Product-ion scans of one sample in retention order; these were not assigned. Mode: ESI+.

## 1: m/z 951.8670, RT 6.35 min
over 50%: 671.4880 | 15 to 50%: 319.1605; 353.2183; 353.2339; 456.2413; 670.4367; 672.4902; 921.5870 | up to 15%: 335.2293; 536.4296; 557.4210; 611.4522; 640.5123; 657.5055; 669.4826; 670.2445; 673.5072; 897.5573

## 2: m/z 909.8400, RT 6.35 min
over 50%: 613.4840; 653.4763 | 15 to 50%: 613.5263; 614.4925; 615.4874; 629.4128 | up to 15%: 279.1689; 309.0864; 330.2362; 379.3370; 392.3276; 411.3394; 498.3793; 629.4855; 630.4373; 752.2773; 837.6400; 894.7152

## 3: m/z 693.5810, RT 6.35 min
over 50%: 365.2715; 381.2629; 421.2908; 437.2886; 607.4224; 637.4765; 653.4273; 653.4486; 654.4495 | 15 to 50%: 132.0896; 251.1698; 309.1722; 319.1228; 408.4235; 409.2475; 513.3478; 647.2385; 661.4773

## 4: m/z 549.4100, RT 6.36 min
over 50%: 265.1547; 293.1446; 293.1582; 295.1639; 311.1646; 509.3523; 549.4161 | 15 to 50%: 135.1123; 155.0901; 159.0809; 161.0573; 173.0952; 181.0960; 193.1048; 235.1517; 267.1590; 294.1516; 510.3607

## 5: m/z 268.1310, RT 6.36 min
over 50%: 224.1557; 253.1603 | 15 to 50%: 209.1317; 225.1596; 226.1611; 228.2307; 254.1652 | up to 15%: 132.0981; 183.1139; 193.1045; 197.1334; 211.1115; 211.1485; 226.1745; 227.1725; 235.1416; 239.1437; 251.1763

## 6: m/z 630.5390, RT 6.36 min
over 50%: 261.2285; 337.2744; 349.2340; 570.4871 | 15 to 50%: 121.1032; 152.1092; 218.0862; 261.2415; 263.2338; 293.2217; 351.2207; 357.2012; 487.3806; 571.4908; 590.3752; 613.4883; 615.5060; 628.9553

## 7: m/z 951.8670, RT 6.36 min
over 50%: 353.2309; 671.4864 | 15 to 50%: 494.3863; 599.4974; 655.4764; 672.4847; 674.4901; 698.2559 | up to 15%: 253.1466; 265.1151; 291.2208; 335.2222; 351.2128; 354.2296; 600.5171; 663.3216; 672.5130; 775.5784

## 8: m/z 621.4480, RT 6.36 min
over 50%: 213.0622; 265.1556; 287.1787; 293.1539; 311.1602; 328.2896 | 15 to 50%: 123.1196; 149.0553; 171.0759; 181.0510; 181.0613; 214.0704; 247.2471; 329.1210; 436.2159; 579.3789; 582.3943; 589.3868

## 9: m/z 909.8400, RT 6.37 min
over 50%: 613.4779; 653.4733 | 15 to 50%: 104.1086; 169.1217; 308.2964; 335.2463; 403.2534; 463.3644; 533.2969; 534.1940; 613.5205; 614.4586; 614.4935; 651.4288; 878.5668; 879.5373; 891.6069; 894.6262

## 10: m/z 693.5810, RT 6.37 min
over 50%: 437.2826; 521.1685; 607.4172; 647.2180; 653.4413; 654.4339 | 15 to 50%: 379.0499; 381.2545; 452.2412; 535.4036; 562.2226; 647.2547; 650.5355; 655.4489; 660.4477; 668.5848; 677.6194; 693.5900

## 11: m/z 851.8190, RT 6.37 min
over 50%: 595.4659; 596.4743 | 15 to 50%: 189.1600; 521.4338; 539.4482; 597.4747 | up to 15%: 231.2102; 313.2454; 313.2772; 315.2215; 449.3882; 503.4209; 514.3030; 522.4369; 547.4830; 575.5016; 699.5961; 768.6251

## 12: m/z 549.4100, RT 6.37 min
over 50%: 213.1036; 265.1599; 293.1536 | 15 to 50%: 128.1111; 133.0669; 146.0990; 222.1475; 243.0797; 267.1707; 277.0972; 279.1657; 295.1646; 296.1837; 311.1651; 509.3507; 509.3696; 510.3566; 511.2863

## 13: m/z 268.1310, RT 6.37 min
over 50%: 253.1587 | 15 to 50%: 209.1325; 224.1536; 225.1640; 226.1689 | up to 15%: 145.0976; 155.0882; 159.0800; 169.1005; 183.1180; 195.0507; 196.1271; 198.1053; 211.1134; 213.1246; 235.1479; 249.1599; 254.1613

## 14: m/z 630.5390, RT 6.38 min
over 50%: 337.2780; 349.2329; 570.4770 | 15 to 50%: 97.1047; 105.0723; 121.1030; 135.1113; 205.1586; 261.2219; 277.2163; 293.2155; 570.5083; 571.4759; 571.4947; 591.4058; 592.4134; 594.4515; 599.4511

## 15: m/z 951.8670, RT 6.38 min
over 50%: 671.4818 | 15 to 50%: 352.2332; 353.2313; 672.4846; 673.5162 | up to 15%: 220.0648; 355.2448; 421.2323; 451.1412; 505.3640; 553.3884; 599.4940; 673.4873; 746.6082; 810.6033; 841.1785; 949.7074; 949.7836

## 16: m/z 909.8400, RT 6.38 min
over 50%: 135.1098; 613.2308; 613.4752; 614.4837; 653.4705; 654.4798 | 15 to 50%: 184.0678; 263.2459; 307.9893; 322.2593; 351.2474; 359.3307; 467.3908; 483.4099; 607.3679; 864.7158; 880.5864; 894.5509

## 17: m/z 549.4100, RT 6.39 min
over 50%: 267.1717; 294.1620; 509.3593 | 15 to 50%: 181.1010; 185.1379; 221.1345; 236.1480; 259.2366; 265.1237; 293.1540; 295.1605; 295.1812; 311.1553; 401.3465; 509.3054; 512.4628; 533.3927; 533.4126

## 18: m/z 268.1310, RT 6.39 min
over 50%: 253.1586 | 15 to 50%: 209.1321; 224.1545; 226.1709; 254.1601 | up to 15%: 132.0939; 169.1003; 172.0846; 183.1152; 197.0956; 211.1115; 211.1434; 223.1484; 225.1602; 235.1510; 239.1413; 249.1590; 250.1693

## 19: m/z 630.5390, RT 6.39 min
over 50%: 121.1036; 337.2686; 570.4861; 571.4880 | 15 to 50%: 109.1021; 135.1153; 160.0770; 221.1938; 246.1853; 255.2094; 277.2191; 279.2423; 321.1215; 427.2807; 442.2815; 615.4686; 615.4995; 615.5312

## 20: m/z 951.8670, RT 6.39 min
over 50%: 671.4777; 672.4964 | 15 to 50%: 230.1471; 353.2303; 575.1596; 602.4963 | up to 15%: 313.1555; 341.0924; 378.3255; 420.2063; 428.1461; 492.3777; 618.5128; 638.5484; 655.4777; 656.5098; 669.4708; 933.6864

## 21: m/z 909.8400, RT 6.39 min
over 50%: 613.4850 | 15 to 50%: 376.2598; 447.3085; 449.1971; 614.4554; 614.4819; 615.4550; 653.4801; 654.4611; 654.4996; 843.8939; 850.5160; 874.6368 | up to 15%: 543.4816; 599.4935; 615.5031; 706.3457; 891.5859

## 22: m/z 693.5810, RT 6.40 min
over 50%: 635.4708; 653.4270; 653.4518; 654.4637 | 15 to 50%: 112.0768; 200.0719; 261.2254; 291.1840; 311.2874; 340.2861; 381.2563; 437.2858; 509.3413; 519.2971; 654.4321; 655.4387; 655.4728; 678.5875

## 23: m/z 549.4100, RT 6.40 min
over 50%: 295.1672; 549.4019 | 15 to 50%: 81.0706; 93.0716; 145.0655; 201.1065; 225.1127; 251.1504; 267.1641; 267.1817; 277.1631; 293.1494; 295.1864; 296.1655; 495.2689; 509.3376; 509.3636; 535.5186

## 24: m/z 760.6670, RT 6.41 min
over 50%: 184.0735 | 15 to 50%: 185.0751 | up to 15%: 86.0969; 124.9907; 125.0017; 186.0769; 480.3734; 482.4030; 498.3792; 672.5262

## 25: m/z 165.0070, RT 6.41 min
over 50%: 127.0554; 152.0614; 153.0702 | 15 to 50%: 145.0704

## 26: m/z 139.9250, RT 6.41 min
over 50%: 115.0540 | 15 to 50%: 98.9607; 98.9878; 100.9544; 113.0354; 115.0419; 118.0585; 127.0514; 128.0611 | up to 15%: 77.0347; 99.9600; 116.0595; 116.9688

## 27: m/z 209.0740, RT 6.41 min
over 50%: 167.0856; 181.1003 | 15 to 50%: 155.0847; 168.0900; 169.1015; 178.0785; 182.1037; 182.1145; 183.1160; 193.0990; 194.1096; 195.1216; 196.1220 | up to 15%: 153.0701; 165.0675; 170.1009; 179.0829; 180.0983

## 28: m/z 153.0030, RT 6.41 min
over 50%: 115.0494; 115.0591; 115.9631 | 15 to 50%: 101.9565; 116.9698; 128.0598; 129.0708; 133.9731; 141.0694; 142.0725; 151.0509; 151.0945

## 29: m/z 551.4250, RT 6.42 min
over 50%: 145.1022; 241.1443; 249.1297; 249.1642; 295.1685; 509.3569; 510.3663 | 15 to 50%: 157.0955; 171.0827; 185.2177; 197.1023; 241.0972; 252.1814; 262.2534; 267.1790; 277.1539; 535.4191; 536.5139

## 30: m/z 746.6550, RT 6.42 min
over 50%: 184.0726; 486.3746; 746.6576 | 15 to 50%: 463.3497; 480.3687; 484.3434; 484.3639; 486.4042; 498.3797; 576.5050; 623.5030 | up to 15%: 236.1447; 236.1551; 496.3651; 499.3830; 622.4896; 639.4830; 730.4378

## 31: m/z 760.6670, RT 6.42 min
over 50%: 184.0737 | 15 to 50%: 185.0759 | up to 15%: 86.0975; 124.9999; 186.0780; 236.1484; 480.3641; 498.3544; 498.3802; 499.3790; 672.5190

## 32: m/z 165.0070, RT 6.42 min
over 50%: 127.0543; 152.0631; 153.0663 | 15 to 50%: 141.0673

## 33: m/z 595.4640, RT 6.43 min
over 50%: 159.1066; 297.1794 | 15 to 50%: 135.0794; 147.0828; 159.0775; 180.0873; 237.1710; 238.1248; 265.1502; 266.1594; 267.1788; 293.1573; 323.1837; 507.3777; 521.4371; 532.3848; 577.4154; 577.4679

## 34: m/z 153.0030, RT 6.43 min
over 50%: 115.0545; 115.9682; 128.0641; 133.9773; 141.0732; 151.0514 | 15 to 50%: 79.0002; 129.0683; 142.0765

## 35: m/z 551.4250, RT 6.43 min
over 50%: 295.1719; 509.3645; 518.4748; 551.4249 | 15 to 50%: 151.0358; 197.1292; 221.1345; 239.1097; 245.2302; 267.1731; 269.1597; 274.1165; 277.1620; 313.1862; 510.3593; 511.3450; 523.1688; 536.5020

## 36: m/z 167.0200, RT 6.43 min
over 50%: 152.0610; 165.0714 | 15 to 50%: 127.0553; 141.0726; 153.0678; 154.0777 | up to 15%: 115.0600; 126.0460; 128.0659; 129.0717; 130.0832; 142.0745; 145.0682; 154.0661; 155.0868; 156.0908; 164.1740

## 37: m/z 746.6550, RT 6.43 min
over 50%: 184.0733; 746.6621 | 15 to 50%: 176.0550; 310.1825; 377.3113; 468.3712; 484.3746; 486.3616; 486.3822; 496.3627; 498.3759; 498.3976; 563.1763; 567.4523; 608.4302; 729.4896 | up to 15%: 499.3679; 623.4958

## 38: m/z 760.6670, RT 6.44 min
over 50%: 184.0733 | 15 to 50%: 185.0763 | up to 15%: 86.0962; 87.0997; 125.0021; 185.0610; 480.3660; 498.3794; 499.3776; 500.3841; 671.5336; 672.5250

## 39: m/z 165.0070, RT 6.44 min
over 50%: 127.0557; 152.0634 | 15 to 50%: 153.0681

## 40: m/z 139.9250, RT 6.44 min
over 50%: 115.0540 | 15 to 50%: 98.9628; 100.9586; 128.0606 | up to 15%: 92.0593; 99.0101; 99.9573; 100.0168; 101.0376; 114.0417; 116.0523; 127.0504; 127.0589; 129.0598; 132.9795; 138.0468

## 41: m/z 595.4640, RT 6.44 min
over 50%: 595.4608 | 15 to 50%: 211.1417; 235.1054; 237.1615; 239.1813; 265.1644; 283.2621; 294.1852; 359.3012; 396.2469; 437.2594; 513.1324; 526.3984; 555.3448; 557.3553 | up to 15%: 133.0714; 269.1415; 556.3479

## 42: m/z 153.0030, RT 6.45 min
over 50%: 129.0703; 141.0715; 151.0541 | 15 to 50%: 102.9519; 115.0545; 128.0642

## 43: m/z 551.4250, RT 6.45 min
over 50%: 186.1459; 209.0976; 295.1658; 296.1721; 509.3842; 536.5021 | 15 to 50%: 173.0963; 195.1178; 207.1140; 221.1319; 223.1132; 267.1988; 279.1788; 310.2736; 313.1714; 339.3114; 437.2408; 510.3723

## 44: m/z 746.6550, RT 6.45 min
over 50%: 184.0708 | 15 to 50%: 185.0741; 236.1583; 370.1496; 466.3511; 484.3636; 486.3748; 498.3744; 577.5193; 608.4216; 608.4627; 623.4933; 629.4538; 707.4916; 730.5071; 746.6497 | up to 15%: 393.3231; 715.4604

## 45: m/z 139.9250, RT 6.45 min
over 50%: 115.0554 | 15 to 50%: 128.0634 | up to 15%: 91.1180; 98.9618; 99.0027; 99.0116; 99.9643; 100.9615; 102.9518; 116.0542; 116.0630; 127.0542

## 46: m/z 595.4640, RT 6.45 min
over 50%: 199.0397; 209.1717; 265.1557; 554.3857; 555.3545; 556.3387; 556.3699; 577.4327; 586.9968 | 15 to 50%: 107.0842; 133.0323; 237.1203; 297.1899; 323.1350; 360.3316; 475.3584; 495.4544; 539.4011

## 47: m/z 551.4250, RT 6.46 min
over 50%: 295.1722; 551.4173 | 15 to 50%: 199.0696; 241.1394; 296.1679; 297.1703; 510.3748 | up to 15%: 91.0552; 145.0980; 145.1072; 156.0653; 249.1174; 251.1759; 284.2712; 510.3495; 533.3705; 535.4068; 537.2316

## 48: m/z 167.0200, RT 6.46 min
over 50%: 127.0540; 152.0612; 153.0683; 165.0696 | 15 to 50%: 141.0693; 154.0765 | up to 15%: 128.0589; 129.0664; 142.0709; 145.0637; 151.0515; 155.0807; 164.1078

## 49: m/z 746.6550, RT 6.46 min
over 50%: 184.0732; 484.3602; 498.3841 | 15 to 50%: 144.1031; 184.0868; 282.2784; 292.1622; 320.2721; 468.3736; 486.3794; 488.3919; 499.3797; 577.5364; 601.5074; 608.4351; 623.5139; 639.4880; 707.6974

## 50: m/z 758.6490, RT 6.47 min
over 50%: 184.0735 | up to 15%: 86.0966; 124.9991; 185.0754; 498.3773; 671.5201

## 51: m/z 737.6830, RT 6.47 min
over 50%: 474.3780 | 15 to 50%: 236.1488; 456.3690; 475.3815; 480.3668; 498.3808; 499.3821 | up to 15%: 144.1011; 162.1104; 457.3688; 476.3894; 481.3676; 500.3701; 737.6868

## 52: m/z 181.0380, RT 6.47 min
over 50%: 98.9617; 165.0700; 166.0779 | 15 to 50%: 100.9574; 139.9864; 141.0723; 153.0698; 154.0754; 155.0849; 167.0822; 168.0924; 179.0893 | up to 15%: 86.0972; 102.9569; 141.9858; 142.9816; 143.0834; 156.0882

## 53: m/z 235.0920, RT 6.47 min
over 50%: 179.0839; 193.0989; 207.1183; 220.1228 | 15 to 50%: 155.0896; 167.0835; 194.1062; 195.1160; 205.0957; 206.1108; 210.1039; 219.1155; 221.1292 | up to 15%: 180.0897; 181.0981; 182.1039; 209.1330; 219.1314

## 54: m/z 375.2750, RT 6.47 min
over 50%: 183.1146; 223.1502; 235.1484; 249.1626; 251.1796; 277.1898; 291.2125; 293.2237 | 15 to 50%: 181.0981; 199.1624; 211.1491; 236.1402; 237.1660; 263.1807; 292.2160; 305.2299; 307.2405; 333.2498

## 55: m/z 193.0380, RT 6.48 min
over 50%: 151.0536 | 15 to 50%: 152.0572; 165.0698; 178.0774; 179.0843 | up to 15%: 138.0635; 153.0691; 154.0753; 166.0724; 167.0873; 168.0891; 177.0698; 180.0824; 180.0930; 181.0969; 181.1138; 182.1066; 191.0861

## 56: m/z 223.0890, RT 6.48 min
over 50%: 181.1004; 209.1326 | 15 to 50%: 155.0840; 167.0854; 169.1002; 182.1081; 183.1153; 193.0957; 195.1168; 196.0897; 207.1196 | up to 15%: 179.0848; 184.1217; 194.1081; 196.1161; 196.1305; 197.1297; 208.1267

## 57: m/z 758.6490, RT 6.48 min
over 50%: 184.0735 | up to 15%: 86.0968; 124.9991; 185.0768; 498.3732; 671.5211; 672.5242

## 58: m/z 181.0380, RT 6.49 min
over 50%: 165.0692; 166.0775 | 15 to 50%: 98.9608; 100.9564; 139.9865; 153.0691; 155.0867; 167.0844; 168.0925 | up to 15%: 129.0713; 140.0520; 141.0473; 141.0701; 141.9824; 152.0630; 154.0755; 156.0827; 179.0849

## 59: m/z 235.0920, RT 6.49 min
over 50%: 179.0845; 193.1015 | 15 to 50%: 178.0797; 181.0977; 194.1055; 195.1138; 205.1015; 206.1082; 207.1141; 210.1047; 219.1125; 220.1159; 220.1277; 221.1320 | up to 15%: 141.0695; 167.0835; 169.0983; 224.1177

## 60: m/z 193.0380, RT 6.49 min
over 50%: 151.0549 | 15 to 50%: 152.0588; 165.0689; 167.0848; 178.0772; 179.0849; 180.0915; 181.1008; 191.0830 | up to 15%: 138.0641; 153.0709; 154.0774; 155.0843; 166.0745; 168.0904; 169.1009; 181.0650; 182.1093

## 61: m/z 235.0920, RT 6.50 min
over 50%: 179.0858; 193.1023 | 15 to 50%: 181.1022; 194.1037; 195.1148; 205.1001; 206.1053; 207.1181; 210.1029; 220.1154; 221.1322 | up to 15%: 167.0876; 180.0905; 207.1076; 209.0914; 219.1201; 220.1280; 222.1344

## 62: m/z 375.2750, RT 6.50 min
over 50%: 195.1171; 221.1284; 237.1639; 249.1613; 251.1774; 291.2122; 305.2166 | 15 to 50%: 157.1043; 181.1019; 183.1149; 184.1270; 208.1195; 211.1490; 225.1614; 235.1447; 263.1833; 277.1943; 291.1975

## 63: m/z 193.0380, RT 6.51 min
over 50%: 151.0540; 178.0779; 179.0842 | 15 to 50%: 138.0677; 153.0699; 164.0551; 165.0716; 166.0733; 167.0857; 180.0895; 181.1036; 191.0886 | up to 15%: 139.0677; 141.0764; 152.0592; 168.0916; 182.1027; 191.0760

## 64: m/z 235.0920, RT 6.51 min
over 50%: 179.0850; 193.0963; 206.1068; 220.1236 | 15 to 50%: 155.0923; 181.1002; 182.1079; 191.0848; 193.1088; 194.1123; 195.1199; 207.1080; 207.1194; 209.1332; 210.1028; 219.1119; 221.1196; 221.1322

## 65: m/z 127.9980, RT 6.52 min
over 50%: 128.0624 | up to 15%: 127.0535; 127.0639

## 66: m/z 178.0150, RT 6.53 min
over 50%: 98.9620; 139.9857; 165.0690; 166.0784 | 15 to 50%: 153.0744; 167.0810 | up to 15%: 139.0522; 140.0418; 151.0608; 152.0583

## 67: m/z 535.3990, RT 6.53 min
over 50%: 199.0840; 414.7946; 520.2999

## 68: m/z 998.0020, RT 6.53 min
over 50%: 160.0758; 499.4258 | 15 to 50%: 500.4281 | up to 15%: 161.0800; 177.1032; 482.4003; 483.4032; 501.4300; 657.4752

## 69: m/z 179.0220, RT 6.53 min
over 50%: 98.9609; 139.9866; 165.0704; 166.0749 | 15 to 50%: 100.9565; 136.0976; 140.0481; 153.0657; 167.0842 | up to 15%: 57.9376; 141.0650; 141.9810; 153.0758; 154.0739; 155.0816; 155.0920; 167.0659; 176.0580

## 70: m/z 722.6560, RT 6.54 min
over 50%: 460.3625; 690.4105 | 15 to 50%: 314.0986; 377.3143; 460.3764; 461.3657; 462.3669; 498.3836; 498.5848; 593.3151; 665.4628; 689.4885; 703.5120 | up to 15%: 236.1468; 286.1155; 315.0999; 356.3512; 647.3652

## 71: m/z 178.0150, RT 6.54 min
over 50%: 98.9616 | 15 to 50%: 139.9878; 140.0506; 165.0688; 166.0760 | up to 15%: 129.0633; 141.0731; 145.0330; 152.0603; 153.0717; 166.0879; 176.0574; 176.0678

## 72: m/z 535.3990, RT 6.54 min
over 50%: 244.1010; 299.1443; 493.3063

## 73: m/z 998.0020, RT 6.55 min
over 50%: 160.0757; 499.4264 | 15 to 50%: 500.4281 | up to 15%: 161.0776; 177.1010; 482.3986; 483.4024; 501.4447

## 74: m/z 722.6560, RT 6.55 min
over 50%: 460.3609 | 15 to 50%: 442.3559; 461.3527; 461.3697; 499.3831; 566.3562; 574.9385; 690.4172; 691.4195; 692.4183 | up to 15%: 206.0866; 221.0819; 462.3898; 498.3766; 591.3594; 683.4393; 704.5193; 705.4370

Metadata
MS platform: Xevo TQ MS
Run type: blank
Project: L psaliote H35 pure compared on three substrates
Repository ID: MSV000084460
